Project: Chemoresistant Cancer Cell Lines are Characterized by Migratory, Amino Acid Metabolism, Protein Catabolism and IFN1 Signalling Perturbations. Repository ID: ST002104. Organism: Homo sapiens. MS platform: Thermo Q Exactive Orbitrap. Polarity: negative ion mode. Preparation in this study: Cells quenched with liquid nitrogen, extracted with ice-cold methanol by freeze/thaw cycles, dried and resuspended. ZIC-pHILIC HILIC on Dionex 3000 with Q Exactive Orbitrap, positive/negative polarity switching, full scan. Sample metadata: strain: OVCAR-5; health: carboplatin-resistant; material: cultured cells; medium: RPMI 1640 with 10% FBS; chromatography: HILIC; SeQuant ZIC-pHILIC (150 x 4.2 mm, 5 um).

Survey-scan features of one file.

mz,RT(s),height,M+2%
168.0497,757,2.8e5,-
334.6571,758,1.9e6,-
407.6566,758,3.3e5,-
196.8316,758,3.1e5,-
194.8340,758,2.7e5,-
307.7609,758,2.5e5,-
139.9505,758,2.2e5,-
231.1094,759,2.8e5,-
307.8667,759,2.5e5,-
572.0796,760,4.3e5,-
222.0979,761,9.0e5,-
530.4538,761,6.2e5,-
478.6237,761,2.9e5,-
316.6920,761,2.4e5,-
303.7303,762,4.3e5,-
305.7280,762,3.5e5,-
301.7324,762,2.6e5,-
105.0191,763,1.2e6,-
205.8001,764,3.5e5,-
205.8681,764,3.1e5,-
203.8027,764,2.3e5,-
232.9280,765,1.8e6,-
168.0775,765,3.9e5,-
101.0242,765,3.3e5,-
203.8537,765,3.0e5,-
234.9257,765,1.1e6,-
236.9230,765,2.4e5,-
662.1007,766,4.9e5,-
587.3655,766,2.4e5,-
290.0877,767,1.1e6,-
321.6962,767,5.0e5,-
129.0191,767,2.3e5,-
205.8117,768,3.8e5,-
203.8141,768,3.3e5,-
249.7815,768,3.2e5,-
319.6985,768,2.4e5,-
259.9901,768,2.3e5,-
175.0609,769,6.6e5,-
323.6938,769,5.2e5,-
423.0610,769,4.3e5,-
